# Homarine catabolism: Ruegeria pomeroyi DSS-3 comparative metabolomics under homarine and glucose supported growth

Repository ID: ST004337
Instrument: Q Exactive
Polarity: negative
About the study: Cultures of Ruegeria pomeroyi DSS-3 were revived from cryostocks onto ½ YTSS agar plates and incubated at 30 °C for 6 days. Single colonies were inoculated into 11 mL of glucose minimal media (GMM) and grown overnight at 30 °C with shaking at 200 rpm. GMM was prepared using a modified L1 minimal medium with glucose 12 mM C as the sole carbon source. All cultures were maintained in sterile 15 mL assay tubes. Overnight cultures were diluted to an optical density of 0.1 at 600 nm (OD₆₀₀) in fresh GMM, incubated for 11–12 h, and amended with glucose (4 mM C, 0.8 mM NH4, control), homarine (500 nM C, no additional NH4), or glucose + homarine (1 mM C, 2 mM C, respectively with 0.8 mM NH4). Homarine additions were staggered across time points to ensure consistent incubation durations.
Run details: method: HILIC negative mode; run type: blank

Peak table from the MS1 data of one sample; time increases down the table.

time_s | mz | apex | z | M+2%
429 | 160.051 | 3.5e4 | - | -
429 | 135.055 | 3.4e4 | - | -
429 | 133.059 | 3.3e4 | - | -
429 | 116.034 | 3.3e4 | - | -
429 | 119.024 | 3.0e4 | - | -
430 | 146.024 | 3.5e4 | - | -
431 | 272.883 | 4.6e4 | - | -
433 | 117.018 | 3.3e4 | - | -
435 | 127.050 | 3.6e4 | - | -
436 | 128.009 | 3.7e4 | - | -
436 | 132.019 | 3.0e4 | - | -
440 | 160.051 | 3.0e4 | - | -
441 | 84.989 | 4.2e4 | - | -
441 | 156.995 | 3.4e4 | - | -
442 | 115.033 | 6.3e4 | - | -
442 | 332.884 | 5.4e4 | - | -
442 | 115.039 | 4.7e4 | - | -
443 | 150.030 | 3.1e4 | - | -
444 | 133.059 | 4.5e4 | - | -
444 | 100.003 | 3.0e4 | - | -
445 | 240.945 | 3.0e4 | - | -
445 | 129.018 | 2.9e4 | - | -
446 | 159.029 | 1.5e5 | - | -
446 | 218.963 | 6.5e4 | - | -
446 | 112.014 | 5.3e4 | - | -
446 | 332.995 | 3.0e4 | - | -
447 | 128.034 | 2.3e5 | - | -
447 | 140.985 | 1.3e5 | - | -
448 | 165.077 | 4.5e4 | - | -
448 | 108.038 | 3.3e4 | - | -
449 | 130.040 | 1.4e5 | - | -
449 | 131.035 | 1.2e5 | - | -
449 | 256.086 | 8.1e4 | - | -
449 | 66.008 | 7.5e4 | - | -
449 | 108.986 | 4.8e4 | - | -
449 | 161.082 | 3.5e4 | - | -
449 | 160.051 | 3.2e4 | - | -
450 | 90.008 | 4.8e4 | - | -
450 | 126.904 | 3.9e4 | - | -
450 | 185.082 | 3.4e4 | - | -
450 | 120.019 | 3.4e4 | - | -
451 | 128.993 | 1.2e5 | - | -
451 | 378.941 | 8.2e4 | - | -
451 | 129.001 | 4.7e4 | - | -
452 | 124.990 | 1.9e5 | - | -
452 | 95.983 | 1.4e5 | - | -
452 | 300.963 | 8.1e4 | - | -
452 | 79.956 | 5.9e4 | - | -
452 | 119.060 | 4.4e4 | - | -
452 | 125.994 | 4.2e4 | - | -
452 | 84.019 | 4.0e4 | - | -
452 | 135.030 | 3.4e4 | - | -
453 | 61.016 | 1.3e5 | - | -
453 | 183.067 | 3.0e4 | - | -
454 | 325.028 | 7.1e4 | - | -
454 | 208.934 | 7.0e4 | - | -
455 | 131.083 | 2.2e5 | - | -
455 | 122.966 | 3.9e4 | - | -
455 | 61.017 | 1.3e5 | - | -
455 | 119.016 | 2.9e4 | - | -
456 | 178.996 | 4.2e4 | - | -
456 | 156.951 | 3.5e4 | - | -
456 | 115.002 | 2.9e4 | - | -
456 | 206.163 | 2.9e4 | - | -
457 | 214.080 | 6.7e4 | - | -
457 | 61.004 | 3.9e4 | - | -
458 | 272.883 | 5.4e4 | - | -
458 | 227.339 | 4.4e4 | - | -
458 | 210.931 | 3.7e4 | - | -
459 | 170.996 | 9.6e4 | - | -
459 | 286.912 | 5.1e4 | - | -
459 | 61.026 | 4.2e4 | - | -
460 | 114.018 | 1.1e5 | - | -
460 | 116.034 | 4.1e4 | - | -
461 | 141.000 | 6.0e4 | - | -
461 | 117.018 | 3.3e4 | - | -
462 | 137.986 | 4.3e4 | - | -
462 | 294.888 | 3.2e4 | - | -
463 | 194.939 | 2.1e5 | - | -
463 | 206.046 | 4.0e4 | - | -
463 | 135.970 | 3.4e4 | - | -
463 | 288.909 | 2.9e4 | - | -
464 | 136.936 | 4.1e4 | - | -
464 | 105.935 | 3.5e4 | - | -
465 | 61.016 | 1.4e5 | - | -
465 | 287.122 | 6.9e4 | - | -
465 | 312.899 | 5.6e4 | - | -
465 | 84.019 | 3.9e4 | - | -
465 | 185.082 | 3.5e4 | - | -
465 | 139.050 | 2.9e4 | - | -
466 | 234.921 | 8.9e4 | - | -
466 | 184.085 | 7.5e4 | - | -
466 | 370.869 | 7.0e4 | - | -
466 | 165.077 | 4.4e4 | - | -
466 | 140.045 | 4.0e4 | - | -
466 | 150.030 | 3.4e4 | - | -
467 | 292.891 | 2.4e5 | - | -
467 | 95.975 | 1.1e5 | - | -
467 | 61.018 | 9.1e4 | - | -
467 | 69.008 | 5.7e4 | - | -
467 | 61.010 | 3.6e4 | - | -
468 | 96.984 | 1.5e5 | - | -
468 | 123.901 | 5.8e4 | - | -
468 | 160.051 | 2.9e4 | - | -
468 | 61.115 | 1.9e5 | - | -
468 | 165.018 | 1.0e5 | - | -
468 | 164.034 | 7.0e4 | - | -
468 | 188.092 | 6.6e4 | - | -
468 | 110.024 | 3.5e4 | - | -
469 | 174.954 | 3.0e5 | - | -
469 | 122.084 | 8.8e4 | - | -
469 | 227.341 | 4.4e4 | - | -
469 | 156.995 | 3.7e4 | - | -
470 | 310.902 | 3.2e5 | - | -
470 | 61.014 | 5.9e4 | - | -
470 | 144.974 | 3.8e4 | - | -
471 | 156.943 | 1.3e5 | - | -
471 | 93.033 | 1.1e5 | - | -
471 | 210.913 | 3.9e4 | - | -
471 | 195.939 | 2.9e4 | - | -
472 | 155.946 | 1.6e5 | - | -
472 | 96.984 | 1.5e5 | - | -
472 | 233.924 | 1.4e5 | - | -
473 | 61.016 | 1.0e5 | - | -
473 | 311.902 | 6.2e4 | - | -
473 | 131.056 | 5.3e4 | - | -
474 | 115.002 | 3.1e4 | - | -
475 | 116.024 | 6.0e4 | - | -
475 | 61.005 | 5.3e4 | - | -
475 | 108.038 | 4.6e4 | - | -
475 | 72.992 | 4.2e4 | - | -
475 | 126.904 | 3.6e4 | - | -
476 | 121.028 | 8.0e4 | - | -
476 | 214.081 | 5.6e4 | - | -
476 | 162.959 | 4.0e4 | - | -
477 | 118.040 | 2.2e5 | - | -
477 | 173.046 | 8.3e4 | - | -
477 | 121.040 | 7.7e4 | - | -
477 | 185.082 | 5.7e4 | - | -
477 | 161.082 | 5.2e4 | - | -
478 | 77.968 | 1.3e5 | - | -
478 | 123.019 | 3.5e4 | - | -
479 | 206.101 | 5.0e4 | - | -
480 | 410.836 | 1.7e5 | - | -
480 | 408.839 | 1.6e5 | - | -
480 | 312.851 | 5.5e4 | - | -
481 | 216.088 | 5.1e4 | - | -
481 | 146.024 | 3.3e4 | - | -
482 | 334.856 | 7.2e4 | - | -
482 | 61.003 | 4.3e4 | - | -
483 | 130.040 | 2.2e5 | - | -
483 | 80.010 | 7.2e4 | - | -
483 | 67.029 | 5.8e4 | - | -
483 | 256.886 | 3.7e4 | - | -
483 | 133.051 | 2.9e5 | - | -
483 | 222.764 | 2.7e5 | - | -
483 | 66.008 | 2.7e5 | - | -
483 | 163.062 | 2.3e5 | - | -
483 | 171.067 | 2.2e5 | - | -
483 | 136.051 | 2.2e5 | - | -
483 | 131.035 | 1.9e5 | - | -
483 | 122.035 | 1.8e5 | - | -
483 | 157.051 | 1.7e5 | - | -
483 | 224.762 | 1.6e5 | - | -
483 | 147.067 | 1.4e5 | - | -
483 | 175.062 | 1.3e5 | - | -
483 | 189.077 | 1.0e5 | - | -
483 | 220.766 | 9.7e4 | - | -
483 | 202.073 | 8.3e4 | - | -
483 | 88.987 | 8.0e4 | - | -
483 | 119.024 | 7.3e4 | - | -
483 | 90.008 | 7.1e4 | - | -
483 | 108.019 | 7.0e4 | - | -
483 | 152.046 | 6.0e4 | - | -
483 | 187.062 | 5.7e4 | - | -
483 | 135.055 | 5.6e4 | - | -
483 | 158.046 | 5.4e4 | - | -
483 | 210.078 | 5.4e4 | - | -
484 | 149.046 | 9.3e4 | - | -
484 | 108.055 | 8.4e4 | - | -
485 | 63.999 | 6.2e4 | - | -
485 | 281.248 | 4.2e4 | - | -
486 | 253.883 | 2.4e5 | - | -
487 | 306.678 | 8.9e4 | - | -
487 | 336.327 | 5.6e4 | - | -
488 | 256.879 | 1.7e5 | - | -
488 | 227.339 | 5.9e4 | - | -
489 | 374.868 | 1.4e5 | - | -
489 | 100.945 | 1.3e5 | - | -
489 | 358.856 | 5.4e4 | - | -
489 | 94.028 | 3.9e4 | - | -
490 | 356.875 | 3.2e5 | - | -
490 | 220.894 | 1.7e5 | - | -
490 | 436.833 | 5.2e4 | - | -
490 | 256.886 | 4.7e4 | - | -
491 | 176.904 | 1.9e5 | - | -
491 | 174.906 | 1.6e5 | - | -
491 | 61.016 | 1.4e5 | - | -
491 | 115.075 | 1.1e5 | - | -
491 | 115.039 | 5.9e4 | - | -
491 | 87.019 | 5.0e4 | - | -
492 | 360.871 | 1.3e5 | - | -
492 | 376.866 | 1.2e5 | - | -
492 | 290.007 | 6.8e4 | - | -
492 | 162.840 | 6.6e4 | - | -
493 | 358.873 | 2.8e5 | - | -
493 | 184.822 | 2.6e5 | - | -
493 | 178.843 | 1.9e5 | - | -
493 | 354.877 | 1.3e5 | - | -
493 | 158.844 | 7.9e4 | - | -
493 | 167.851 | 6.1e4 | - | -
494 | 218.896 | 3.3e5 | - | -
494 | 216.898 | 1.6e5 | - | -
494 | 160.842 | 1.2e5 | - | -
494 | 214.080 | 9.2e4 | - | -
494 | 61.026 | 6.4e4 | - | -
494 | 152.034 | 5.1e4 | - | -
495 | 180.841 | 2.0e5 | - | -
495 | 72.008 | 6.3e4 | - | -
495 | 292.005 | 6.1e4 | - | -
495 | 107.037 | 5.4e4 | - | -
495 | 61.037 | 5.2e4 | - | -
496 | 61.001 | 2.8e5 | - | -
496 | 304.680 | 1.5e5 | - | -
497 | 86.023 | 2.2e5 | - | -
497 | 189.077 | 9.7e4 | - | -
497 | 225.089 | 4.1e4 | - | -
498 | 301.683 | 3.1e5 | - | -
498 | 136.051 | 3.0e5 | - | -
498 | 110.035 | 2.6e5 | - | -
498 | 105.045 | 2.6e5 | - | -
498 | 65.997 | 2.4e5 | - | -
498 | 107.024 | 2.3e5 | - | -
498 | 123.055 | 2.2e5 | - | -
498 | 150.066 | 2.1e5 | - | -
498 | 148.051 | 2.0e5 | - | -
498 | 171.067 | 1.9e5 | - | -
498 | 124.050 | 1.9e5 | - | -
498 | 186.078 | 1.8e5 | - | -
498 | 159.067 | 1.7e5 | - | -
498 | 111.055 | 1.6e5 | - | -
498 | 138.066 | 1.5e5 | - | -
498 | 98.023 | 1.5e5 | - | -
498 | 95.024 | 1.4e5 | - | -
498 | 114.018 | 1.4e5 | - | -
498 | 99.019 | 1.3e5 | - | -
498 | 93.008 | 1.3e5 | - | -
498 | 125.034 | 1.3e5 | - | -
498 | 97.039 | 1.3e5 | - | -
498 | 61.036 | 1.3e5 | - | -
498 | 173.082 | 1.1e5 | - | -
498 | 162.066 | 1.1e5 | - | -
498 | 177.077 | 1.1e5 | - | -
498 | 96.055 | 1.1e5 | - | -
498 | 121.040 | 9.6e4 | - | -
498 | 74.023 | 8.4e4 | - | -
498 | 100.039 | 6.6e4 | - | -
498 | 133.040 | 5.9e4 | - | -
498 | 460.782 | 5.0e4 | - | -
498 | 187.061 | 4.9e4 | - | -
498 | 198.798 | 4.0e4 | - | -
499 | 180.826 | 2.7e5 | - | -
499 | 61.017 | 2.2e5 | - | -
500 | 116.034 | 3.6e4 | - | -
501 | 161.045 | 1.0e5 | - | -
502 | 127.050 | 4.9e4 | - | -
502 | 336.327 | 4.8e4 | - | -
502 | 94.029 | 3.9e4 | - | -
503 | 255.881 | 2.3e5 | 1 | -
503 | 299.685 | 1.0e5 | - | -
503 | 61.004 | 7.9e4 | - | -
504 | 100.984 | 1.2e5 | - | -
504 | 307.677 | 6.3e4 | - | -
504 | 308.676 | 5.8e4 | - | -
505 | 333.859 | 1.2e5 | - | -
505 | 227.334 | 5.1e4 | - | -
505 | 134.972 | 4.8e4 | - | -
505 | 115.002 | 3.7e4 | - | -
506 | 61.026 | 8.6e4 | - | -
506 | 146.024 | 4.2e4 | - | -
507 | 302.682 | 1.1e5 | - | -
508 | 305.679 | 1.9e5 | - | -
508 | 169.849 | 9.1e4 | - | -
509 | 163.062 | 2.7e5 | - | -
509 | 90.970 | 2.3e5 | - | -
509 | 102.055 | 1.4e5 | - | -
509 | 108.019 | 1.3e5 | - | -
509 | 111.019 | 1.1e5 | - | -
509 | 96.008 | 1.0e5 | - | -
509 | 334.856 | 9.7e4 | - | -
509 | 134.071 | 8.9e4 | - | -
509 | 82.048 | 5.1e4 | - | -
509 | 138.030 | 4.3e4 | - | -
509 | 411.836 | 3.9e4 | - | -
510 | 256.086 | 3.6e4 | - | -
511 | 408.839 | 1.7e5 | - | -
511 | 392.826 | 4.6e4 | - | -
511 | 117.018 | 4.0e4 | - | -
512 | 410.836 | 1.6e5 | - | -
512 | 312.851 | 4.9e4 | - | -
512 | 157.011 | 4.1e4 | - | -
513 | 274.866 | 5.3e4 | - | -
514 | 131.035 | 3.4e5 | - | -
514 | 134.035 | 2.9e5 | - | -
514 | 133.051 | 2.6e5 | - | -
514 | 171.067 | 2.6e5 | - | -
514 | 120.056 | 2.4e5 | - | -
514 | 118.040 | 2.4e5 | - | -
514 | 157.051 | 2.2e5 | - | -
514 | 130.040 | 2.1e5 | - | -
514 | 186.078 | 1.9e5 | - | -
514 | 175.062 | 1.6e5 | - | -
514 | 162.066 | 1.2e5 | - | -
514 | 90.008 | 1.1e5 | - | -
514 | 198.078 | 1.1e5 | - | -
514 | 189.077 | 1.0e5 | - | -
514 | 121.040 | 9.8e4 | - | -
514 | 144.056 | 9.5e4 | - | -
514 | 146.071 | 8.0e4 | - | -
514 | 173.046 | 7.4e4 | - | -
514 | 149.046 | 7.3e4 | - | -
514 | 135.067 | 6.9e4 | - | -
514 | 190.073 | 6.1e4 | - | -
514 | 187.062 | 5.7e4 | - | -
514 | 160.051 | 5.4e4 | - | -
514 | 210.059 | 4.3e4 | - | -
514 | 156.995 | 4.2e4 | - | -
514 | 123.019 | 3.7e4 | - | -
514 | 115.039 | 3.5e4 | - | -
514 | 332.884 | 3.4e4 | - | -
514 | 87.019 | 3.3e4 | - | -
514 | 158.046 | 3.3e4 | - | -
515 | 98.023 | 1.1e5 | - | -
515 | 227.338 | 4.9e4 | - | -
515 | 61.004 | 4.2e4 | - | -
516 | 78.966 | 1.3e5 | - | -
516 | 115.006 | 4.9e4 | - | -
516 | 234.932 | 4.4e4 | - | -
517 | 127.050 | 4.3e4 | - | -
519 | 293.891 | 4.4e4 | - | -
519 | 281.248 | 3.1e4 | - | -
520 | 194.939 | 1.7e5 | - | -
520 | 61.016 | 1.3e5 | - | -
520 | 156.943 | 8.2e4 | - | -
520 | 82.048 | 4.5e4 | - | -
521 | 311.902 | 7.7e4 | - | -
521 | 311.168 | 4.2e4 | - | -
521 | 162.078 | 4.1e4 | - | -
521 | 154.086 | 3.5e4 | - | -
522 | 174.954 | 2.1e5 | - | -
522 | 107.024 | 1.1e5 | - | -
522 | 155.946 | 1.1e5 | - | -
522 | 137.035 | 6.9e4 | - | -
522 | 174.961 | 6.1e4 | - | -
522 | 67.029 | 5.5e4 | - | -
522 | 119.060 | 4.3e4 | - | -
523 | 310.902 | 2.3e5 | - | -
523 | 292.891 | 1.4e5 | - | -
523 | 313.931 | 8.1e4 | - | -
523 | 95.975 | 7.5e4 | - | -
523 | 172.062 | 6.7e4 | - | -
523 | 132.019 | 3.8e4 | - | -
523 | 200.057 | 3.8e4 | - | -
523 | 392.826 | 3.2e4 | - | -
523 | 173.957 | 2.7e5 | - | -
523 | 116.927 | 1.4e5 | - | -
523 | 175.021 | 1.1e5 | - | -
523 | 123.901 | 5.8e4 | - | -
523 | 152.034 | 4.4e4 | - | -
523 | 325.184 | 3.3e4 | - | -
524 | 194.905 | 1.3e5 | - | -
524 | 235.953 | 9.4e4 | - | -
524 | 312.899 | 5.1e4 | - | -
524 | 136.876 | 3.4e4 | - | -
525 | 128.009 | 1.2e5 | - | -
525 | 136.012 | 1.1e5 | - | -
525 | 210.998 | 5.6e4 | - | -
525 | 292.192 | 3.5e4 | - | -
526 | 233.924 | 9.1e4 | - | -
526 | 138.874 | 4.3e4 | - | -
526 | 213.783 | 4.2e4 | - | -
526 | 370.869 | 3.7e4 | - | -
526 | 152.042 | 3.6e4 | - | -
527 | 268.901 | 6.4e4 | - | -
527 | 234.921 | 5.6e4 | - | -
527 | 290.906 | 3.8e4 | - | -
528 | 364.889 | 1.6e5 | 1 | 66
528 | 91.021 | 7.7e4 | - | -
528 | 289.909 | 5.5e4 | - | -
528 | 346.878 | 4.7e4 | - | -
528 | 230.916 | 4.5e4 | - | -
528 | 171.138 | 4.1e4 | - | -
528 | 115.002 | 4.0e4 | - | -
528 | 215.781 | 3.2e4 | - | -
528 | 110.043 | 3.1e4 | - | -
528 | 61.008 | 3.0e4 | - | -
529 | 270.898 | 5.3e4 | - | -
530 | 287.911 | 1.4e5 | - | -
530 | 165.077 | 5.1e4 | - | -
531 | 98.966 | 1.8e5 | - | -
